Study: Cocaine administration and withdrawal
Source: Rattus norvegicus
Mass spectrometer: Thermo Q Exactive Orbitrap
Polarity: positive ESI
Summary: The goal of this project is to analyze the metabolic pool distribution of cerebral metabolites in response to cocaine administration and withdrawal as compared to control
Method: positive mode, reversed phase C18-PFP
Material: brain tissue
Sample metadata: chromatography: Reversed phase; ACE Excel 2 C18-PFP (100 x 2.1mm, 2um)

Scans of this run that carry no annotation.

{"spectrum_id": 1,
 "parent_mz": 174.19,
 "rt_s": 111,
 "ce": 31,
 "peak_list": {"128.18": 1000,"127.23": 210}}

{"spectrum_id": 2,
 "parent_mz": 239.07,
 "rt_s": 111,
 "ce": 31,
 "peak_list": {"193.06": 1000,"222.03": 212,"221.06": 128}}

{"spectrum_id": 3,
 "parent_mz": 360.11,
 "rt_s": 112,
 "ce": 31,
 "peak_list": {"198.08": 1000}}

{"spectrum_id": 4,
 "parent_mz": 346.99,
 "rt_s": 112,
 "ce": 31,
 "peak_list": {"174.15": 1000,"128.19": 51}}

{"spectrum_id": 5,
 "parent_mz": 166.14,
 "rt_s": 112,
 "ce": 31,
 "peak_list": {"120.14": 1000}}

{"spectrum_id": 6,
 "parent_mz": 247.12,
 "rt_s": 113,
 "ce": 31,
 "peak_list": {"118.10": 1000,"230.17": 326,"72.10": 123,"229.02": 88,"184.09": 48}}

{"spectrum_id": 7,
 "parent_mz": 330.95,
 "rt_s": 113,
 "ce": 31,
 "peak_list": {"166.10": 1000,"120.13": 63}}

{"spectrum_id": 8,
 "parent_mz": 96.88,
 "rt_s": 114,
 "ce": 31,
 "peak_list": {"79.18": 1000,"76.11": 318}}

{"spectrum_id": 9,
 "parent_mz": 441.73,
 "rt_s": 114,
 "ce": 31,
 "peak_list": {"423.20": 1000,"424.29": 870,"276.02": 565,"397.32": 369,"260.98": 351,"296.20": 288,"432.17": 211,"166.16": 194,"297.26": 193,"356.39": 188}}

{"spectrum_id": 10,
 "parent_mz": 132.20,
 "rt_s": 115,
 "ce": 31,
 "peak_list": {"86.19": 1000}}

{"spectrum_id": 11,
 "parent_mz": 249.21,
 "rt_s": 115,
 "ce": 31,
 "peak_list": {"137.13": 1000,"178.15": 359,"249.18": 270,"85.06": 243,"113.08": 224,"95.18": 168,"122.22": 161,"81.09": 146,"221.18": 144,"138.13": 105}}

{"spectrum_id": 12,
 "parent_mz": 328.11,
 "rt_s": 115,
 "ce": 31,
 "peak_list": {"310.18": 1000}}

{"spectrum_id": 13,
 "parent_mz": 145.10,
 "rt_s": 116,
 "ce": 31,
 "peak_list": {"85.14": 1000,"127.04": 499,"86.08": 67,"103.16": 51}}

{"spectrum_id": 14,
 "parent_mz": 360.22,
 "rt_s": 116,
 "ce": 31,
 "peak_list": {"198.06": 1000,"180.09": 45}}

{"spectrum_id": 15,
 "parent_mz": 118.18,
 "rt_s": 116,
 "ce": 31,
 "peak_list": {"72.14": 1000}}

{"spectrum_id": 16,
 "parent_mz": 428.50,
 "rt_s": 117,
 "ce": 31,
 "peak_list": {"347.66": 1000}}

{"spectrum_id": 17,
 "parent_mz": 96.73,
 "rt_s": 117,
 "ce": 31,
 "peak_list": {"69.18": 1000,"79.13": 758,"54.94": 259,"67.29": 45}}

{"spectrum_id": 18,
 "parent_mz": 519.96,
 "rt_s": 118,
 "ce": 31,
 "peak_list": {"196.11": 1000,"358.13": 236}}

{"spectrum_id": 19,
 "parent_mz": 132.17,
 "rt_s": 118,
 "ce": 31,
 "peak_list": {"86.15": 1000}}

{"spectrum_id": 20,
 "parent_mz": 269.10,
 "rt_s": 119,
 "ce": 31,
 "peak_list": {"252.00": 1000,"223.10": 293,"206.10": 142}}

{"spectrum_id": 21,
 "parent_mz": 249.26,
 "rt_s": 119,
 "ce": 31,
 "peak_list": {"137.11": 1000,"178.16": 373,"85.11": 235,"249.18": 228,"113.07": 214,"95.12": 170,"221.23": 164,"122.16": 155,"81.19": 119,"179.25": 82}}

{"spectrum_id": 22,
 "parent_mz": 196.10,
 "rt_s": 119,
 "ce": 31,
 "peak_list": {"168.13": 1000,"163.93": 407,"121.07": 337,"181.11": 162,"89.18": 90,"133.16": 90,"169.19": 83,"140.20": 53,"138.20": 50,"176.98": 48}}

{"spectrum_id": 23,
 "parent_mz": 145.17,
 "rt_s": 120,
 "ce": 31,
 "peak_list": {"85.13": 1000,"127.08": 504,"86.09": 71,"103.15": 52}}

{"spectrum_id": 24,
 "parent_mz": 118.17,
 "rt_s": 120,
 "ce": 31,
 "peak_list": {"72.15": 1000}}

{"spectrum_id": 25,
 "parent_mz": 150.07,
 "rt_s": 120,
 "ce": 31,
 "peak_list": {"133.09": 1000,"121.01": 299,"132.27": 255,"131.02": 106,"123.19": 62,"104.19": 57,"122.16": 56}}

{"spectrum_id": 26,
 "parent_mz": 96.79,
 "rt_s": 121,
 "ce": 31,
 "peak_list": {"69.20": 1000,"79.06": 392,"54.96": 163,"68.03": 119,"88.13": 118,"82.15": 80}}

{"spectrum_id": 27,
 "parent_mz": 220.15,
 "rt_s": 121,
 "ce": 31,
 "peak_list": {"202.10": 1000,"90.17": 398,"184.10": 257}}

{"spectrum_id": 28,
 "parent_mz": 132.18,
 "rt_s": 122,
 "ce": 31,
 "peak_list": {"86.16": 1000}}

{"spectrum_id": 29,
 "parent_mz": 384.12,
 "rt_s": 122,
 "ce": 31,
 "peak_list": {"252.13": 1000,"253.11": 58}}

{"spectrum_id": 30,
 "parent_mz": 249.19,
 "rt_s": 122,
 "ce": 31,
 "peak_list": {"137.15": 1000,"178.17": 444,"85.10": 263,"221.18": 237,"113.14": 230,"95.12": 215,"249.23": 206,"122.14": 173,"81.11": 134,"138.17": 109}}

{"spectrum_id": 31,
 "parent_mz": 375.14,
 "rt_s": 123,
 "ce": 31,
 "peak_list": {"358.02": 1000,"340.12": 714,"357.23": 260}}

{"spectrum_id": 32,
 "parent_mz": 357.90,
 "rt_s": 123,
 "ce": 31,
 "peak_list": {"196.06": 1000,"340.14": 120,"269.05": 81,"339.17": 66,"307.26": 52,"154.13": 47,"341.23": 45,"212.98": 44,"313.11": 42}}

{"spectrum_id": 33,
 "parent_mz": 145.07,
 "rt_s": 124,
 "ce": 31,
 "peak_list": {"85.11": 1000,"127.04": 523,"86.11": 57,"103.13": 49,"99.09": 42}}

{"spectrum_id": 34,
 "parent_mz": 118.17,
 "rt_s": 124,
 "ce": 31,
 "peak_list": {"72.10": 1000}}

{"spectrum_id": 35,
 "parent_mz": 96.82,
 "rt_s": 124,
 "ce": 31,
 "peak_list": {"69.22": 1000,"79.09": 741,"55.05": 308,"67.24": 218,"68.34": 51}}

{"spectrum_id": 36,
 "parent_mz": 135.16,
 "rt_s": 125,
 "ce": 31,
 "peak_list": {"89.20": 1000}}

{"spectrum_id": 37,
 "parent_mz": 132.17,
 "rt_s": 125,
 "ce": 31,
 "peak_list": {"86.24": 1000}}

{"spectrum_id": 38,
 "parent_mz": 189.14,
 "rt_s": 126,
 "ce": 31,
 "peak_list": {"143.18": 1000,"171.00": 570,"132.13": 206}}

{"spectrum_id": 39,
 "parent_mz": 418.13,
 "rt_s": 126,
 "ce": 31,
 "peak_list": {"400.14": 1000,"399.33": 229,"384.33": 141,"407.00": 139,"401.11": 58,"387.88": 54,"223.19": 41}}

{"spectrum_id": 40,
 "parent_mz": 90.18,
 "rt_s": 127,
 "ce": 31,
 "peak_list": {"72.05": 1000,"61.62": 153,"73.12": 85,"62.27": 67}}

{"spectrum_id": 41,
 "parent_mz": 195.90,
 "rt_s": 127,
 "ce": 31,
 "peak_list": {"163.94": 1000,"70.21": 87,"178.05": 73,"138.17": 70,"177.07": 53}}

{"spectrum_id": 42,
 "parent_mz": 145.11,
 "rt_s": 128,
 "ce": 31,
 "peak_list": {"85.11": 1000,"127.06": 480,"86.13": 62,"103.23": 47}}

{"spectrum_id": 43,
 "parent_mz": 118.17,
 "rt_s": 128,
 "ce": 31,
 "peak_list": {"72.16": 1000}}

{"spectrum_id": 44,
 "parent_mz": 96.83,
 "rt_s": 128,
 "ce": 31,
 "peak_list": {"69.16": 1000,"55.19": 530,"79.16": 332,"69.94": 107,"67.97": 100,"88.02": 52}}

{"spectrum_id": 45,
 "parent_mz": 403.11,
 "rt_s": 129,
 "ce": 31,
 "peak_list": {"357.15": 1000,"315.18": 275,"386.04": 135,"358.10": 121,"385.05": 110}}

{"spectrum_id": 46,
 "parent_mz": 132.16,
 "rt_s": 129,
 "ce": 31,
 "peak_list": {"86.12": 1000}}

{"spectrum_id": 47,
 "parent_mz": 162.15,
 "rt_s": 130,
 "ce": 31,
 "peak_list": {"162.12": 1000,"144.18": 824,"145.18": 787,"143.17": 673,"130.00": 418,"134.29": 291,"132.11": 266,"120.13": 214,"121.10": 202,"133.04": 190}}

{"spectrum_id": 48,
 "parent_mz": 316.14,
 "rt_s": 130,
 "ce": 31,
 "peak_list": {"270.07": 1000,"271.12": 151}}

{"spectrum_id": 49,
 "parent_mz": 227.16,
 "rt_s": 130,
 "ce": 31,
 "peak_list": {"209.16": 1000,"100.17": 58,"129.19": 47}}

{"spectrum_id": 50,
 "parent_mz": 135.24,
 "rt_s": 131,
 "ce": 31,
 "peak_list": {"89.26": 1000}}

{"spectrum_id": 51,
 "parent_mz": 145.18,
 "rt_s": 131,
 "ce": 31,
 "peak_list": {"85.14": 1000,"127.07": 508,"86.18": 62,"103.16": 53,"99.11": 46}}

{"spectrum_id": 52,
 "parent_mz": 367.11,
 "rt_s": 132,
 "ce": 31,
 "peak_list": {"349.10": 1000,"229.11": 124,"331.13": 117}}

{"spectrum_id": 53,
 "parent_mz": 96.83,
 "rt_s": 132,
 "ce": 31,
 "peak_list": {"69.14": 1000,"55.13": 444,"79.13": 424,"67.11": 142}}

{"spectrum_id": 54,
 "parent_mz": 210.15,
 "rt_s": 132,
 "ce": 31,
 "peak_list": {"192.13": 1000,"193.14": 447,"191.18": 323}}

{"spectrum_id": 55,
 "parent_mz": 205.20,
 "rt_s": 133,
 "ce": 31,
 "peak_list": {"188.19": 1000}}

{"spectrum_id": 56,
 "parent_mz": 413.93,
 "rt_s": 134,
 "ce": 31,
 "peak_list": {"210.09": 1000,"205.11": 930,"188.10": 315,"192.15": 163,"193.15": 65,"191.07": 51}}

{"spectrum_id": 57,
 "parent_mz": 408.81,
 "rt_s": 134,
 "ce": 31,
 "peak_list": {"205.07": 1000,"188.11": 271}}

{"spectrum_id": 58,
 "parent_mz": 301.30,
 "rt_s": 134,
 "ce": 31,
 "peak_list": {"244.25": 1000,"145.15": 984,"286.25": 836,"201.17": 616,"159.17": 456,"245.22": 377,"160.16": 190,"202.20": 177,"287.32": 170,"203.22": 161}}

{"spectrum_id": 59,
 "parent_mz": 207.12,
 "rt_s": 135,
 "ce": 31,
 "peak_list": {"189.05": 1000,"190.15": 143}}

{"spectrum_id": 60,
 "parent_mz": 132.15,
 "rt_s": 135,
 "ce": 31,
 "peak_list": {"86.15": 1000}}
